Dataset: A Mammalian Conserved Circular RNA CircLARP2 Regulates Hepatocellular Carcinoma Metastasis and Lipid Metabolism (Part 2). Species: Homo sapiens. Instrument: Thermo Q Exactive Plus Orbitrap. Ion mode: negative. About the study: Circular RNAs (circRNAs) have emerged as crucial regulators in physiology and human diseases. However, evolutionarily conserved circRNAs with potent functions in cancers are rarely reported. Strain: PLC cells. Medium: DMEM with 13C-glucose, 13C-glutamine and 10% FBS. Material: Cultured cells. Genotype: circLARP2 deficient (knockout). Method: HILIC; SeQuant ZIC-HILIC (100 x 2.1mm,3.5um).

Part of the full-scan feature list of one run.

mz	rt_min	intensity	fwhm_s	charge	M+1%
792.861	5.73	1.6e5	5	-	-
446.906	5.73	1.5e5	9	-	-
400.884	5.73	1.4e5	8	-	-
522.837	5.73	1.4e5	10	-	-
724.873	5.73	2.7e5	10	-	-
118.900	5.73	1.5e5	2	-	-
670.837	5.73	1.4e5	8	-	-
557.356	5.74	2.7e5	3	1	31
297.243	5.75	6.5e5	2	1	18
539.386	5.75	3.7e5	2	1	20
554.346	5.75	2.3e5	3	1	29
436.283	5.75	1.8e5	2	-	-
534.369	5.75	1.7e5	2	-	-
464.314	5.75	7.1e5	2	1	24
535.373	5.75	5.2e5	2	1	33
537.379	5.75	4.8e5	2	1	36
533.366	5.75	2.6e5	2	-	-
514.307	5.75	2.5e5	2	-	-
796.286	5.75	1.9e5	2	1	42
416.845	5.75	1.6e5	15	-	-
541.393	5.75	1.6e5	2	-	-
531.359	5.75	1.3e5	2	-	-
660.311	5.76	6.2e5	2	1	27
346.862	5.76	2.9e5	22	-	-
610.282	5.76	2.3e5	3	-	-
595.333	5.76	1.9e5	2	-	-
864.273	5.76	1.3e5	2	-	-
728.299	5.76	2.9e5	2	1	36
199.851	5.79	5.6e5	15	-	-
216.853	5.79	3.7e5	43	-	-
466.293	5.79	1.9e5	4	-	-
368.280	5.80	2.3e5	2	1	30
198.864	5.80	2.2e5	15	-	-
230.869	5.80	2.2e5	15	-	-
461.159	5.80	1.7e5	8	-	-
804.817	5.80	1.4e5	4	-	-
394.175	5.80	1.4e5	13	-	-
200.851	5.80	1.4e5	5	-	-
362.938	5.80	4.1e5	15	-	-
674.844	5.80	2.1e5	5	-	-
282.883	5.80	1.9e5	15	-	-
354.828	5.80	1.6e5	15	-	-
316.874	5.81	1.5e5	7	-	-
590.825	5.81	1.4e5	10	-	-
270.862	5.81	4.4e5	22	-	-
482.837	5.81	3.2e5	21	1	25
215.922	5.81	2.7e5	16	-	-
158.892	5.81	2.0e5	48	-	-
216.934	5.81	1.6e5	6	-	-
606.856	5.81	3.2e5	14	-	-
444.891	5.81	1.4e5	4	-	-
223.841	5.82	3.9e5	22	-	-
392.865	5.82	2.2e5	16	-	-
566.900	5.82	1.6e5	11	-	-
296.890	5.82	1.5e5	10	-	-
220.846	5.82	1.8e5	15	-	-
183.856	5.82	1.7e5	5	-	-
484.832	5.82	1.6e5	16	-	-
598.853	5.82	1.5e5	9	-	-
538.869	5.83	4.9e5	15	-	-
352.828	5.83	2.5e5	14	-	-
312.254	5.83	2.4e5	2	-	-
158.978	5.83	1.8e5	2	-	-
521.913	5.83	1.7e5	5	1	43
361.166	5.83	1.4e5	10	-	-
298.894	5.83	1.4e5	23	-	-
393.172	5.83	5.7e5	16	-	-
327.180	5.84	1.7e5	12	-	-
326.188	5.84	7.5e5	18	-	-
294.182	5.84	1.7e5	9	-	-
443.199	5.85	3.2e5	2	1	29
443.307	5.86	5.7e5	2	-	-
519.320	5.86	3.3e5	2	1	14
442.303	5.86	2.9e5	2	-	-
356.129	5.86	2.6e5	2	-	-
590.217	5.86	2.6e5	2	1	52
618.339	5.86	2.4e5	3	1	40
513.301	5.86	2.4e5	2	-	-
643.256	5.86	2.1e5	3	1	30
776.221	5.86	2.0e5	3	-	-
562.229	5.86	1.5e5	3	1	28
583.295	5.86	1.4e5	2	-	-
446.317	5.86	8.7e5	2	-	-
640.246	5.86	7.0e5	2	1	27
444.310	5.86	6.0e5	2	-	-
553.361	5.86	4.7e5	3	1	29
575.268	5.86	4.5e5	2	1	20
517.314	5.86	4.4e5	2	1	45
515.307	5.86	4.0e5	2	1	27
708.234	5.86	3.8e5	3	1	31
494.242	5.86	3.3e5	2	1	24
539.219	5.86	2.4e5	2	1	37
335.154	5.86	1.9e5	3	-	-
521.328	5.86	1.8e5	2	-	-
344.280	5.86	1.8e5	3	-	-
585.301	5.86	1.7e5	2	-	-
514.304	5.86	1.3e5	3	-	-
543.408	5.88	8.5e5	3	1	17
536.385	5.88	7.0e5	2	-	-
597.349	5.88	3.8e5	3	1	28
533.375	5.88	3.8e5	2	-	-
607.383	5.88	2.9e5	2	1	42
605.376	5.88	2.7e5	2	1	46
469.340	5.88	2.6e5	2	1	21
532.371	5.88	2.6e5	2	-	-
554.346	5.88	2.5e5	2	1	45
463.208	5.88	2.3e5	2	-	-
466.330	5.88	1.7e5	3	-	-
567.389	5.88	1.6e5	3	-	-
479.373	5.88	1.5e5	2	-	-
490.330	5.88	1.4e5	3	-	-
427.158	5.88	1.4e5	2	-	-
603.369	5.88	1.4e5	2	-	-
535.382	5.88	9.1e5	2	-	-
395.220	5.88	6.0e5	2	1	33
594.339	5.88	3.6e5	3	1	36
557.356	5.88	3.3e5	2	1	33
609.389	5.88	2.6e5	3	1	29
565.383	5.88	1.9e5	2	1	58
662.326	5.88	1.8e5	2	1	41
665.337	5.88	1.7e5	3	-	-
675.370	5.88	1.3e5	2	1	45
534.378	5.88	5.0e5	2	-	-
129.936	5.88	3.7e5	46	-	-
339.215	5.90	3.5e5	3	-	-
281.261	5.90	1.8e5	3	-	-
145.931	5.90	1.3e5	14	-	-
792.861	5.91	1.5e5	4	-	-
736.829	5.91	1.7e5	4	-	-
668.841	5.92	2.6e5	4	-	-
646.858	5.92	1.6e5	4	-	-
724.873	5.93	2.4e5	4	-	-
460.853	5.93	1.4e5	4	-	-
431.236	5.93	7.3e5	2	1	26
340.940	5.93	2.1e5	19	-	-
158.978	5.93	1.8e5	3	-	-
602.849	5.93	1.6e5	4	-	-
340.860	5.93	1.4e5	6	-	-
533.296	5.95	5.1e5	3	1	25
367.264	5.95	3.2e5	2	1	27
173.926	5.95	2.5e5	41	-	-
601.284	5.95	2.2e5	3	-	-
475.342	5.95	1.8e5	3	-	-
734.249	5.95	1.4e5	3	-	-
467.315	5.95	6.8e5	3	1	20
598.274	5.95	5.1e5	3	-	-
666.262	5.95	2.6e5	4	1	35
471.310	5.96	1.7e5	2	-	-
466.294	5.97	8.8e5	2	1	31
469.304	5.97	4.5e5	2	1	41
477.349	5.97	1.8e5	3	1	29
534.281	5.97	1.7e5	2	-	-
469.135	5.97	1.6e5	2	-	-
509.327	5.97	1.5e5	2	-	-
477.331	5.97	1.4e5	3	-	-
565.234	5.97	1.4e5	3	-	-
353.142	5.97	6.9e5	2	-	-
382.145	5.97	3.9e5	2	1	28
562.224	5.97	3.6e5	3	1	40
253.217	5.97	3.5e5	2	1	19
531.290	5.97	3.2e5	3	-	-
401.148	5.97	2.7e5	2	-	-
441.309	5.97	2.7e5	2	1	29
438.299	5.97	2.3e5	2	1	30
623.365	5.97	2.2e5	2	-	-
451.343	5.97	2.2e5	2	1	41
338.270	5.97	1.8e5	3	-	-
620.354	5.97	1.8e5	3	-	-
605.111	5.97	1.7e5	3	-	-
599.278	5.97	1.5e5	3	-	-
449.337	5.98	2.1e5	3	-	-
453.350	5.98	1.7e5	3	-	-
388.307	5.99	2.0e5	2	-	-
370.296	5.99	3.1e5	4	1	34
274.885	6.00	3.1e5	48	-	-
316.875	6.00	1.6e5	12	-	-
537.367	6.02	3.2e5	3	1	29
199.851	6.03	6.8e5	11	-	-
297.243	6.03	6.6e5	3	1	23
419.153	6.03	3.3e5	1	-	-
448.156	6.03	2.2e5	2	-	-
585.138	6.03	1.5e5	2	-	-
507.195	6.04	5.6e5	2	1	19
451.163	6.04	5.2e5	2	1	22
575.183	6.04	3.9e5	2	-	-
201.859	6.04	3.7e5	18	-	-
432.161	6.04	3.7e5	2	1	40
643.170	6.04	2.9e5	2	1	29
449.163	6.04	2.6e5	2	1	32
655.126	6.04	2.5e5	3	1	35
519.151	6.04	2.5e5	2	1	29
587.139	6.04	2.3e5	2	1	33
711.158	6.04	1.8e5	2	1	35
517.150	6.04	1.6e5	2	-	-
779.145	6.04	1.6e5	2	-	-
538.351	6.04	1.4e5	4	-	-
419.301	6.05	5.1e5	2	1	20
299.259	6.05	2.3e5	2	-	-
508.340	6.06	1.7e5	3	1	50
467.325	6.06	1.5e5	3	-	-
